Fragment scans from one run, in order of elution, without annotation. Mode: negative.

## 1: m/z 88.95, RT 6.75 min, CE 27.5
| m/z | rel. int. |
|---|---|
| 87.90 | 3 |
| 88.91 | 100 |

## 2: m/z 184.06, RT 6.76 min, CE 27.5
| m/z | rel. int. |
|---|---|
| 57.00 | 13 |
| 69.05 | 15 |
| 88.95 | 78 |
| 93.12 | 6 |
| 96.68 | 6 |
| 101.15 | 10 |
| 108.90 | 15 |
| 121.21 | 5 |
| 122.91 | 7 |
| 123.97 | 8 |
| 125.27 | 12 |
| 132.40 | 4 |
| 138.97 | 100 |
| 140.09 | 26 |
| 141.08 | 26 |
| 142.08 | 7 |
| 154.05 | 5 |
| 155.13 | 18 |
| 164.94 | 71 |
| 166.11 | 8 |
| 167.03 | 6 |

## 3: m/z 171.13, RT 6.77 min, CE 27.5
| m/z | rel. int. |
|---|---|
| 75.02 | 4 |
| 76.24 | 2 |
| 95.06 | 1 |
| 124.92 | 7 |
| 125.75 | 1 |
| 127.04 | 25 |
| 128.08 | 4 |
| 136.18 | 1 |
| 140.16 | 2 |
| 141.16 | 2 |
| 142.40 | 1 |
| 143.04 | 2 |
| 152.07 | 2 |
| 153.09 | 30 |
| 154.07 | 6 |
| 162.59 | 1 |
| 171.08 | 100 |

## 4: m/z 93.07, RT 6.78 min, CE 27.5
| m/z | rel. int. |
|---|---|
| 93.03 | 100 |

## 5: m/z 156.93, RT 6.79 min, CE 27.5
| m/z | rel. int. |
|---|---|
| 71.07 | 1 |
| 78.88 | 1 |
| 97.89 | 1 |
| 99.00 | 1 |
| 101.03 | 1 |
| 111.95 | 1 |
| 112.87 | 5 |
| 113.97 | 1 |
| 137.94 | 1 |
| 139.00 | 7 |
| 157.01 | 100 |

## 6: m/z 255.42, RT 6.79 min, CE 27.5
| m/z | rel. int. |
|---|---|
| 210.94 | 4 |
| 223.37 | 4 |
| 236.22 | 9 |
| 236.87 | 100 |
| 237.95 | 7 |
| 245.93 | 22 |
| 246.90 | 11 |
| 255.19 | 21 |

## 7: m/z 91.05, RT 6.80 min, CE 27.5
| m/z | rel. int. |
|---|---|
| 59.01 | 6 |
| 71.06 | 9 |
| 89.02 | 3 |
| 91.00 | 100 |

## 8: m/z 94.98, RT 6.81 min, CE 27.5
| m/z | rel. int. |
|---|---|
| 94.09 | 9 |
| 94.98 | 100 |

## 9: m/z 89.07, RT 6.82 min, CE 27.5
| m/z | rel. int. |
|---|---|
| 59.03 | 1 |
| 88.93 | 100 |

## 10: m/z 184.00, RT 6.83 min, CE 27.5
| m/z | rel. int. |
|---|---|
| 69.01 | 6 |
| 73.08 | 9 |
| 88.99 | 39 |
| 97.16 | 12 |
| 113.11 | 5 |
| 124.99 | 13 |
| 126.03 | 4 |
| 139.03 | 100 |
| 140.07 | 16 |
| 141.13 | 20 |
| 154.19 | 8 |
| 155.07 | 15 |
| 165.00 | 75 |
| 166.00 | 9 |
| 167.09 | 6 |

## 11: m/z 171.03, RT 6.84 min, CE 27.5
| m/z | rel. int. |
|---|---|
| 97.08 | 3 |
| 125.22 | 10 |
| 126.08 | 4 |
| 127.11 | 30 |
| 128.15 | 2 |
| 138.25 | 2 |
| 139.82 | 3 |
| 141.00 | 2 |
| 142.03 | 2 |
| 143.98 | 2 |
| 149.02 | 2 |
| 152.25 | 8 |
| 153.10 | 32 |
| 154.09 | 4 |
| 171.04 | 100 |

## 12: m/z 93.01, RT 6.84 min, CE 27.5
| m/z | rel. int. |
|---|---|
| 92.93 | 100 |

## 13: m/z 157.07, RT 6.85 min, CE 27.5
| m/z | rel. int. |
|---|---|
| 112.13 | 1 |
| 112.99 | 3 |
| 113.84 | 1 |
| 138.34 | 1 |
| 139.00 | 6 |
| 157.10 | 100 |

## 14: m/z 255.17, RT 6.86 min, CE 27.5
| m/z | rel. int. |
|---|---|
| 197.49 | 5 |
| 236.19 | 20 |
| 236.92 | 100 |
| 238.00 | 6 |
| 245.90 | 4 |
| 246.84 | 16 |
| 255.07 | 23 |

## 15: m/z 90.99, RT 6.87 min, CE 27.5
| m/z | rel. int. |
|---|---|
| 59.02 | 6 |
| 70.85 | 7 |
| 88.88 | 4 |
| 90.97 | 100 |

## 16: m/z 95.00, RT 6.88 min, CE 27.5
| m/z | rel. int. |
|---|---|
| 94.29 | 18 |
| 94.97 | 100 |

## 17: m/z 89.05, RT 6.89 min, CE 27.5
| m/z | rel. int. |
|---|---|
| 88.03 | 6 |
| 88.97 | 100 |

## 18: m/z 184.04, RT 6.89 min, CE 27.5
| m/z | rel. int. |
|---|---|
| 68.81 | 10 |
| 89.04 | 46 |
| 92.94 | 8 |
| 101.10 | 9 |
| 108.83 | 7 |
| 111.00 | 5 |
| 112.88 | 7 |
| 120.92 | 25 |
| 122.96 | 4 |
| 139.09 | 100 |
| 139.87 | 12 |
| 140.94 | 19 |
| 147.12 | 7 |
| 154.03 | 8 |
| 154.93 | 13 |
| 165.02 | 92 |
| 165.96 | 16 |
| 166.99 | 16 |

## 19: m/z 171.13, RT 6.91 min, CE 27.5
| m/z | rel. int. |
|---|---|
| 98.76 | 2 |
| 108.86 | 4 |
| 125.04 | 6 |
| 126.04 | 10 |
| 127.15 | 38 |
| 138.69 | 2 |
| 142.22 | 3 |
| 143.02 | 3 |
| 151.94 | 4 |
| 153.05 | 16 |
| 154.00 | 3 |
| 161.86 | 2 |
| 171.14 | 100 |

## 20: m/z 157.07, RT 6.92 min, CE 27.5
| m/z | rel. int. |
|---|---|
| 101.04 | 1 |
| 110.88 | 3 |
| 112.41 | 5 |
| 113.11 | 6 |
| 113.95 | 2 |
| 128.03 | 1 |
| 134.33 | 1 |
| 138.19 | 3 |
| 138.95 | 5 |
| 157.00 | 100 |

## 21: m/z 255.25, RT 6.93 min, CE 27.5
| m/z | rel. int. |
|---|---|
| 157.20 | 6 |
| 211.03 | 10 |
| 233.98 | 8 |
| 236.01 | 8 |
| 236.96 | 100 |
| 238.02 | 6 |
| 242.20 | 5 |
| 245.31 | 8 |
| 245.99 | 24 |
| 246.89 | 17 |
| 255.07 | 34 |

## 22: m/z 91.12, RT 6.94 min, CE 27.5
| m/z | rel. int. |
|---|---|
| 59.02 | 7 |
| 70.95 | 8 |
| 88.96 | 5 |
| 90.94 | 100 |

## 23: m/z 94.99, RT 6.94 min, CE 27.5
| m/z | rel. int. |
|---|---|
| 94.06 | 7 |
| 94.95 | 100 |

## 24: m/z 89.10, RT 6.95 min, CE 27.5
| m/z | rel. int. |
|---|---|
| 87.91 | 5 |
| 88.97 | 100 |

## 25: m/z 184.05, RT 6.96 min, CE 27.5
| m/z | rel. int. |
|---|---|
| 56.74 | 16 |
| 82.85 | 9 |
| 89.02 | 53 |
| 91.52 | 7 |
| 92.28 | 5 |
| 95.06 | 6 |
| 109.02 | 7 |
| 111.17 | 7 |
| 113.13 | 6 |
| 113.87 | 11 |
| 114.98 | 6 |
| 121.15 | 10 |
| 123.03 | 6 |
| 132.81 | 5 |
| 137.05 | 6 |
| 139.04 | 98 |
| 139.99 | 36 |
| 141.01 | 19 |
| 143.01 | 6 |
| 147.05 | 7 |
| 154.85 | 6 |
| 164.18 | 9 |
| 165.04 | 100 |
| 165.91 | 13 |
| 167.18 | 14 |
| 183.97 | 5 |

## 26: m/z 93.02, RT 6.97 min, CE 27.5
| m/z | rel. int. |
|---|---|
| 92.01 | 3 |
| 92.95 | 100 |

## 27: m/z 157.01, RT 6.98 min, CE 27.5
| m/z | rel. int. |
|---|---|
| 73.05 | 1 |
| 96.90 | 1 |
| 100.91 | 1 |
| 111.02 | 2 |
| 112.94 | 6 |
| 127.14 | 1 |
| 129.06 | 1 |
| 138.02 | 1 |
| 138.88 | 6 |
| 157.04 | 100 |

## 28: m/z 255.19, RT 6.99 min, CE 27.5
| m/z | rel. int. |
|---|---|
| 196.95 | 7 |
| 233.36 | 7 |
| 235.84 | 11 |
| 236.96 | 100 |
| 237.97 | 7 |
| 246.18 | 26 |
| 255.20 | 45 |

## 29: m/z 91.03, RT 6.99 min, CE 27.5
| m/z | rel. int. |
|---|---|
| 58.97 | 5 |
| 70.90 | 14 |
| 88.94 | 7 |
| 91.00 | 100 |

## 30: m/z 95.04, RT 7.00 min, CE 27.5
| m/z | rel. int. |
|---|---|
| 94.24 | 13 |
| 94.90 | 100 |

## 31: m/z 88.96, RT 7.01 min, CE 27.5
| m/z | rel. int. |
|---|---|
| 88.90 | 100 |

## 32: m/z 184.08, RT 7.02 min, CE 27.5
| m/z | rel. int. |
|---|---|
| 57.09 | 17 |
| 69.15 | 8 |
| 89.02 | 69 |
| 93.17 | 11 |
| 101.03 | 25 |
| 108.98 | 7 |
| 115.14 | 6 |
| 119.62 | 4 |
| 121.00 | 6 |
| 123.14 | 7 |
| 124.97 | 10 |
| 127.12 | 5 |
| 136.99 | 8 |
| 138.55 | 48 |
| 139.18 | 100 |
| 139.85 | 20 |
| 141.22 | 17 |
| 144.07 | 5 |
| 164.96 | 65 |
| 166.05 | 25 |
| 168.02 | 10 |
| 173.80 | 4 |

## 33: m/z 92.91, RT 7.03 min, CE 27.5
| m/z | rel. int. |
|---|---|
| 92.99 | 100 |

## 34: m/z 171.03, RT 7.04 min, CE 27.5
| m/z | rel. int. |
|---|---|
| 75.01 | 4 |
| 89.21 | 1 |
| 98.13 | 3 |
| 105.78 | 2 |
| 125.11 | 3 |
| 125.87 | 3 |
| 127.01 | 17 |
| 128.03 | 5 |
| 139.33 | 2 |
| 143.10 | 2 |
| 151.93 | 1 |
| 153.04 | 15 |
| 153.99 | 1 |
| 162.94 | 1 |
| 171.09 | 100 |

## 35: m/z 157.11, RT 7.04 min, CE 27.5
| m/z | rel. int. |
|---|---|
| 100.88 | 1 |
| 111.04 | 5 |
| 111.97 | 2 |
| 112.99 | 8 |
| 127.98 | 2 |
| 139.10 | 4 |
| 140.12 | 1 |
| 157.05 | 100 |

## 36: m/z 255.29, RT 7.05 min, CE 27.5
| m/z | rel. int. |
|---|---|
| 236.00 | 22 |
| 236.84 | 100 |
| 237.96 | 12 |
| 245.82 | 12 |
| 246.85 | 8 |

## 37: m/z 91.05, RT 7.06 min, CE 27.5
| m/z | rel. int. |
|---|---|
| 59.04 | 7 |
| 71.03 | 6 |
| 88.87 | 4 |
| 90.93 | 100 |

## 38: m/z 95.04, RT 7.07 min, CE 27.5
| m/z | rel. int. |
|---|---|
| 93.99 | 12 |
| 94.94 | 100 |

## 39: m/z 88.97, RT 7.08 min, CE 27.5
| m/z | rel. int. |
|---|---|
| 88.96 | 100 |

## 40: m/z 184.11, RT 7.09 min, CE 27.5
| m/z | rel. int. |
|---|---|
| 57.03 | 4 |
| 68.80 | 9 |
| 87.07 | 8 |
| 88.92 | 23 |
| 92.95 | 8 |
| 96.94 | 8 |
| 98.81 | 6 |
| 100.96 | 23 |
| 109.17 | 6 |
| 110.09 | 5 |
| 113.18 | 8 |
| 121.10 | 6 |
| 125.07 | 27 |
| 138.95 | 84 |
| 140.00 | 20 |
| 141.01 | 29 |
| 142.12 | 7 |
| 147.15 | 5 |
| 149.94 | 5 |
| 157.11 | 5 |
| 164.99 | 100 |
| 166.07 | 17 |
| 167.16 | 21 |

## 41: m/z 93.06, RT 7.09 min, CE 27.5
| m/z | rel. int. |
|---|---|
| 92.28 | 5 |
| 92.92 | 100 |

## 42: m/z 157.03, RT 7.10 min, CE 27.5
| m/z | rel. int. |
|---|---|
| 72.95 | 1 |
| 100.86 | 3 |
| 102.07 | 2 |
| 111.25 | 1 |
| 112.91 | 7 |
| 115.18 | 1 |
| 121.26 | 1 |
| 126.97 | 1 |
| 138.04 | 1 |
| 138.97 | 6 |
| 157.08 | 100 |

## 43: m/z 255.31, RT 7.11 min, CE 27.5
| m/z | rel. int. |
|---|---|
| 210.04 | 5 |
| 210.94 | 13 |
| 232.96 | 5 |
| 236.90 | 100 |
| 245.93 | 21 |
| 246.85 | 8 |
| 255.18 | 21 |

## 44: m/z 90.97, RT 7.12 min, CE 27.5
| m/z | rel. int. |
|---|---|
| 58.96 | 6 |
| 70.97 | 6 |
| 89.13 | 3 |
| 90.97 | 100 |

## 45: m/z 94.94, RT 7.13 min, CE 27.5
| m/z | rel. int. |
|---|---|
| 94.07 | 9 |
| 94.87 | 100 |

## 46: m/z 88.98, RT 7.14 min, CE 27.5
| m/z | rel. int. |
|---|---|
| 58.89 | 1 |
| 88.98 | 100 |

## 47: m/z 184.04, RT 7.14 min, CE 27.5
| m/z | rel. int. |
|---|---|
| 56.97 | 12 |
| 69.08 | 6 |
| 83.22 | 5 |
| 88.93 | 29 |
| 96.97 | 20 |
| 98.89 | 6 |
| 109.04 | 5 |
| 112.24 | 5 |
| 124.87 | 16 |
| 137.13 | 11 |
| 138.88 | 94 |
| 140.91 | 26 |
| 142.18 | 6 |
| 165.02 | 100 |
| 166.06 | 25 |
| 167.19 | 22 |
| 174.84 | 6 |
| 179.14 | 6 |

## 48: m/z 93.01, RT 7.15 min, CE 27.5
| m/z | rel. int. |
|---|---|
| 72.92 | 1 |
| 92.88 | 100 |

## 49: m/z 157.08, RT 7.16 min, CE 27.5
| m/z | rel. int. |
|---|---|
| 95.01 | 1 |
| 98.00 | 1 |
| 101.04 | 1 |
| 101.92 | 1 |
| 110.97 | 1 |
| 112.98 | 10 |
| 116.98 | 1 |
| 123.99 | 1 |
| 126.97 | 1 |
| 128.96 | 1 |
| 138.44 | 4 |
| 139.08 | 6 |
| 157.02 | 100 |

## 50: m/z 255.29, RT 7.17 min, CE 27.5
| m/z | rel. int. |
|---|---|
| 236.22 | 9 |
| 236.86 | 100 |
| 237.96 | 8 |
| 244.91 | 5 |
| 245.75 | 8 |
| 246.83 | 10 |
| 255.04 | 21 |

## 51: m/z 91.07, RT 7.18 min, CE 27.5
| m/z | rel. int. |
|---|---|
| 58.99 | 7 |
| 70.91 | 9 |
| 88.91 | 5 |
| 90.95 | 100 |

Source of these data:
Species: Rattus norvegicus
Mass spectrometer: Thermo Q Exactive Orbitrap
Preparation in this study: Brain hemisphere flash frozen in liquid nitrogen; reversed phase ACE Excel 2 C18-PFP column (100 x 2.1 mm, 2 um); Thermo Q Exactive Orbitrap, positive and negative modes.
Method: negative mode, reversed phase C18-PFP
Material: brain tissue
Sample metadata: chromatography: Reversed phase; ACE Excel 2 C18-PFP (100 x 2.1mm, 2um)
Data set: Cocaine administration and withdrawal
